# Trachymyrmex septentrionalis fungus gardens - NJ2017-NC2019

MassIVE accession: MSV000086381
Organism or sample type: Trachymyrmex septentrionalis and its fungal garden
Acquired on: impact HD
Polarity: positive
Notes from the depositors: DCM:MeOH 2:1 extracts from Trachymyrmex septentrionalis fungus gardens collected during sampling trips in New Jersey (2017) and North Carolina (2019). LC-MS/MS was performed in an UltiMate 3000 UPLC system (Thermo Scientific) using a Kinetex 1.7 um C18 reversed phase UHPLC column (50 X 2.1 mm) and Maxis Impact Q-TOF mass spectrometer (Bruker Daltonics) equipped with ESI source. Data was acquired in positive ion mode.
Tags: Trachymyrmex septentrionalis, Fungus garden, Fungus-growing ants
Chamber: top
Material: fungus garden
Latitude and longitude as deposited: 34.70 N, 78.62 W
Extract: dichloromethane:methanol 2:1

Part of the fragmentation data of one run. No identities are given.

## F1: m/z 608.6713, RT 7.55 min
mz,intensity
111.0885,9
119.0603,9
151.0881,8
277.2013,8
282.3050,9
296.3203,200
297.3241,48
300.3177,26
301.3185,10
324.3557,13
350.2265,8
352.3856,152
353.3885,40
356.3831,21
443.3468,11
590.6610,64
591.6617,30
592.6641,9
605.4808,21
606.4742,17
606.6550,30
608.6705,999

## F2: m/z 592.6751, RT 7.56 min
mz,intensity
97.0373,16
135.0925,16
179.0887,18
208.1882,17
224.0778,18
251.1170,19
312.3182,21
319.2172,16
561.4460,17
589.3102,18
589.4332,50
589.4973,22
590.4344,27
590.4969,35
590.5585,17
592.6760,999

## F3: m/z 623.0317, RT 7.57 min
mz,intensity
125.9659,45
269.9247,51
289.9302,59
290.9158,43
291.9257,38
331.9451,110
351.9512,72
353.9439,41
393.9643,214
395.9580,39
413.9700,137
415.9670,122
455.9835,199
457.9781,44
475.9905,179
477.9852,381
478.9821,48
540.0037,827
541.0075,105
558.0163,262
620.7054,141
623.0319,999

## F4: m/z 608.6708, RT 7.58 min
mz,intensity
83.0544,10
277.2050,7
282.3039,11
296.3209,195
297.3234,38
298.3300,8
300.3141,28
313.2628,8
338.3711,14
352.3854,191
353.3882,46
354.3918,11
356.3844,16
435.3138,10
590.6589,81
591.6638,33
592.6666,7
605.4196,8
605.4739,23
606.4879,25
606.6527,36
608.6702,999

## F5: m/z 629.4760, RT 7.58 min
mz,intensity
123.0147,17
221.0996,13
225.0258,17
251.1067,22
284.9986,15
299.0502,21
311.2488,13
313.2572,15
317.1996,82
318.2014,32
319.2216,26
321.2300,226
322.2336,69
331.2166,121
332.2201,35
355.0595,38
357.0555,15
373.2247,37
375.2459,21
626.4924,20
627.4904,93
629.4754,999

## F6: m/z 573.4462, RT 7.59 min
mz,intensity
138.0422,38
195.0789,41
317.1986,498
318.1984,41
319.2041,40
411.3568,131
412.3603,77
473.3589,54
570.4594,41
571.2664,46
571.3685,48
571.4397,125
573.4471,999

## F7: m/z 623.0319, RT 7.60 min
mz,intensity
269.9242,40
289.9322,63
290.9185,39
311.9387,40
331.9439,128
351.9524,93
353.9482,40
373.9557,41
393.9630,224
395.9596,51
413.9718,124
415.9658,131
455.9839,203
457.9798,57
475.9890,214
477.9862,324
478.9837,46
540.0034,919
541.0087,96
558.0156,288
620.7047,142
623.0321,999

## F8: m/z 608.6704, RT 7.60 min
mz,intensity
95.0555,8
177.0670,8
195.0856,8
282.3034,11
296.3217,145
297.3231,43
300.3154,27
301.3220,11
324.3523,13
338.3719,11
352.3852,175
353.3936,36
356.3770,25
435.3138,7
443.3419,8
589.4808,7
590.6588,60
591.6696,28
605.4595,13
606.4785,11
606.6590,21
608.6700,999

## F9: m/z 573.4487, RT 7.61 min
mz,intensity
177.0312,90
181.0620,70
277.2028,59
295.1416,75
317.1989,646
318.2010,114
411.3565,189
412.3646,78
570.4819,66
571.4319,144
571.4984,93
573.4442,999

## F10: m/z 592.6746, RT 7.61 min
mz,intensity
211.0886,15
221.0987,15
310.3022,15
312.3116,18
340.3561,15
533.2536,15
589.4443,29
590.4772,46
590.5365,19
592.6746,999

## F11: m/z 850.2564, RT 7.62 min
mz,intensity
149.0229,66
223.0472,145
225.0267,61
239.0782,60
284.9968,144
297.0700,61
299.0515,307
300.0509,113
301.0478,74
341.0077,69
355.0617,999
356.0607,296
357.0597,163
359.0198,320
360.0178,127
361.0197,76
371.0939,305
372.0941,108
373.0872,80
429.0834,224
430.0822,121
445.1148,90

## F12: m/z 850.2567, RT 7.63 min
mz,intensity
223.0480,190
225.0282,67
266.9846,68
281.0378,121
284.9962,221
297.0709,89
299.0504,358
300.0509,79
341.0118,64
355.0606,999
356.0627,356
357.0606,258
359.0201,421
360.0183,103
361.0143,85
371.0917,374
372.0940,116
373.0865,111
415.0336,66
429.0810,250
430.0845,111
445.1156,99
